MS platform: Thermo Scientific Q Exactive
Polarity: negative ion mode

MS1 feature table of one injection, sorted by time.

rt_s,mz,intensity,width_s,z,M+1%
246,333.111,1.9e5,7,-,-
246,450.230,8.8e5,5,1,28
248,193.108,1.2e5,13,-,-
252,181.062,4.5e5,13,1,10
252,121.041,4.0e5,13,1,8
267,105.989,1.8e5,172,-,-
276,179.038,3.2e5,41,-,-
279,332.059,1.3e5,32,-,-
305,106.041,8.4e5,1,-,-
323,106.041,8.1e5,1,-,-
335,621.001,1.3e5,39,-,-
336,398.314,1.5e5,9,-,-
338,396.317,2.0e5,10,-,-
348,156.043,3.1e5,173,-,-
352,83.025,3.9e5,1,-,-
355,106.041,6.5e5,1,-,-
355,376.236,2.2e5,10,1,30
355,374.239,3.0e5,11,-,-
377,106.041,6.4e5,1,-,-
379,83.025,2.8e5,2,-,-
382,83.025,3.1e5,2,-,-
382,497.992,1.3e5,3,-,-
383,204.043,8.3e5,67,-,-
383,206.040,2.8e5,55,-,-
384,918.508,1.4e5,16,-,-
384,836.507,1.4e5,21,-,-
385,169.070,2.9e5,64,-,-
386,150.056,5.2e5,67,-,-
387,931.758,1.3e5,8,-,-
387,138.056,1.2e5,44,-,-
389,764.006,1.3e5,15,-,-
391,605.662,2.3e5,12,-,-
391,392.984,1.2e5,11,-,-
392,917.510,1.3e5,11,-,-
394,166.051,2.7e5,62,-,-
394,604.331,1.9e5,18,-,-
394,919.008,1.3e5,5,-,-
397,624.660,1.5e5,10,-,-
399,983.340,1.3e5,26,-,-
400,927.009,1.3e5,12,-,-
400,226.012,1.5e5,59,-,-
401,918.009,1.3e5,26,-,-
404,293.176,1.7e5,22,-,-
405,942.014,1.6e5,16,-,-
407,927.006,1.3e5,1,-,-
408,768.666,1.3e5,27,-,-
409,918.509,1.5e5,8,-,-
411,177.040,1.3e5,37,-,-
413,837.505,1.6e5,12,-,-
417,818.341,1.3e5,9,-,-
417,241.030,2.9e5,11,-,-
417,289.617,1.3e5,2,-,-
417,294.619,1.5e5,4,-,-
418,287.612,3.5e5,4,2,38
418,519.321,1.4e5,32,-,-
418,243.046,1.3e5,11,-,-
418,265.075,2.0e5,9,-,-
418,179.035,1.3e5,4,-,-
418,243.027,1.3e5,7,-,-
419,512.268,4.6e5,7,1,30
419,189.004,1.8e5,7,-,-
419,295.609,5.0e5,5,-,-
419,122.976,2.5e5,54,-,-
419,582.377,2.1e5,4,-,-
419,820.338,1.7e5,13,-,-
419,339.145,1.6e5,4,-,-
419,528.309,1.6e5,4,-,-
419,70.927,1.4e5,10,-,-
419,554.346,4.4e5,4,1,35
419,208.986,2.0e5,51,-,-
419,643.289,1.9e5,4,-,-
419,476.278,1.8e5,4,-,-
419,478.294,1.8e5,4,-,-
419,508.340,1.7e5,4,-,-
420,480.310,8.5e5,4,1,20
420,452.278,8.3e5,4,1,32
420,500.278,7.9e5,4,1,29
420,602.302,7.7e5,4,1,37
420,599.320,7.6e5,4,1,32
420,524.278,6.1e5,4,1,34
420,192.067,6.1e5,4,-,-
420,142.998,2.5e5,54,-,-
420,410.201,2.5e5,3,-,-
420,602.346,2.2e5,3,-,-
420,509.123,1.7e5,5,-,-
420,544.317,1.5e5,4,-,-
420,297.614,1.4e5,3,-,-
420,100.004,2.8e5,8,-,-
420,524.299,2.4e5,5,-,-
420,296.111,1.8e5,4,-,-
420,568.268,1.7e5,5,-,-
420,321.174,1.6e5,3,-,-
420,504.310,1.5e5,3,-,-
420,319.176,1.9e5,3,-,-
420,595.289,1.9e5,5,-,-
420,305.161,1.6e5,4,-,-
420,270.618,1.6e5,4,-,-
420,184.886,1.5e5,2,-,-
420,544.268,1.3e5,5,-,-
420,728.005,1.3e5,4,-,-
421,137.987,1.9e5,23,-,-
421,195.811,8.5e5,2,-,-
421,199.805,4.9e5,2,-,-
421,264.636,3.8e5,4,2,33
421,158.847,3.0e5,2,-,-
421,303.013,1.5e5,6,-,-
421,442.658,1.2e5,3,-,-
421,926.342,1.9e5,24,-,-
421,917.510,1.7e5,3,-,-
421,621.302,1.5e5,2,-,-
422,231.077,2.2e5,5,-,-
422,307.159,1.4e5,5,-,-
422,387.479,1.3e5,4,-,-
423,330.134,1.9e5,4,-,-
423,621.998,3.8e5,8,-,-
423,596.496,3.9e5,24,-,-
423,943.013,2.3e5,2,-,-
423,787.665,1.5e5,2,-,-
423,379.490,1.3e5,15,-,-
424,661.276,2.6e5,6,1,44
424,569.994,3.7e5,23,-,-
424,465.652,1.6e5,23,-,-
424,263.628,5.0e5,7,-,-
424,534.989,1.4e5,4,-,-
424,644.327,1.4e5,13,-,-
425,518.655,3.2e5,21,-,-
425,106.041,2.7e5,1,-,-
425,70.926,2.4e5,15,-,-
425,696.664,6.1e5,21,-,-
425,785.668,4.0e5,21,-,-
425,871.344,1.8e5,17,-,-
425,626.992,1.4e5,2,-,-
425,528.263,5.3e5,8,1,37
425,567.997,2.3e5,19,-,-
425,903.759,1.3e5,7,-,-
426,502.319,2.3e5,2,-,-
426,129.940,1.9e5,23,-,-
426,264.130,1.4e5,7,-,-
426,552.659,6.2e5,22,-,-
426,782.340,4.0e5,8,-,-
426,429.651,3.7e5,22,-,-
426,639.668,3.1e5,2,-,-
426,594.499,2.3e5,25,-,-
426,546.488,2.1e5,20,-,-
426,927.674,2.0e5,21,-,-
426,695.000,1.8e5,16,-,-
426,229.156,1.7e5,7,-,-
426,948.004,1.7e5,6,-,-
426,180.947,1.5e5,31,-,-
426,608.325,1.3e5,6,-,-
426,598.493,3.1e5,24,-,-
426,625.993,2.8e5,15,-,-
426,836.508,2.5e5,5,-,-
426,447.984,2.4e5,21,-,-
426,756.504,2.1e5,6,-,-
426,841.001,1.9e5,19,-,-
426,695.666,1.7e5,3,-,-
426,600.490,1.6e5,23,-,-
427,640.998,4.0e5,7,-,-
427,412.981,3.6e5,22,-,-
427,766.669,3.6e5,12,-,-
427,766.003,3.0e5,7,-,-
427,731.333,2.7e5,9,-,-
427,945.009,2.7e5,19,-,-
427,676.333,2.3e5,12,-,-
427,624.661,1.8e5,14,-,-
427,870.678,1.4e5,11,-,-
427,517.323,6.3e5,18,-,-
427,543.492,4.7e5,24,-,-
427,405.992,4.5e5,26,-,-
427,463.654,4.4e5,19,-,-
427,595.497,3.4e5,24,-,-
427,782.007,2.2e5,3,-,-
427,943.511,2.2e5,16,-,-
427,440.482,2.1e5,6,-,-
427,589.991,2.1e5,11,-,-
427,678.996,2.0e5,6,-,-
427,194.976,1.7e5,26,-,-
427,178.051,1.5e5,10,-,-
427,784.004,3.4e5,22,3,166
427,942.680,1.4e5,9,-,-
427,836.009,8.0e5,22,1,65
427,606.328,3.4e5,21,-,-
428,874.006,2.8e5,12,-,-
428,837.506,2.1e5,13,-,-
428,838.505,2.1e5,17,-,-
428,891.008,1.9e5,14,-,-
428,842.000,1.7e5,20,-,-
428,916.511,1.6e5,17,-,-
428,406.990,4.3e5,22,-,-
428,570.993,3.7e5,21,-,-
428,410.652,3.7e5,20,-,-
428,443.324,2.9e5,19,-,-
428,872.674,2.0e5,9,-,-
428,675.668,1.9e5,11,-,-
428,748.336,1.4e5,18,-,-
428,732.665,1.4e5,25,-,-
428,382.985,1.2e5,7,-,-
428,428.319,7.1e5,22,-,-
428,443.990,5.3e5,19,-,-
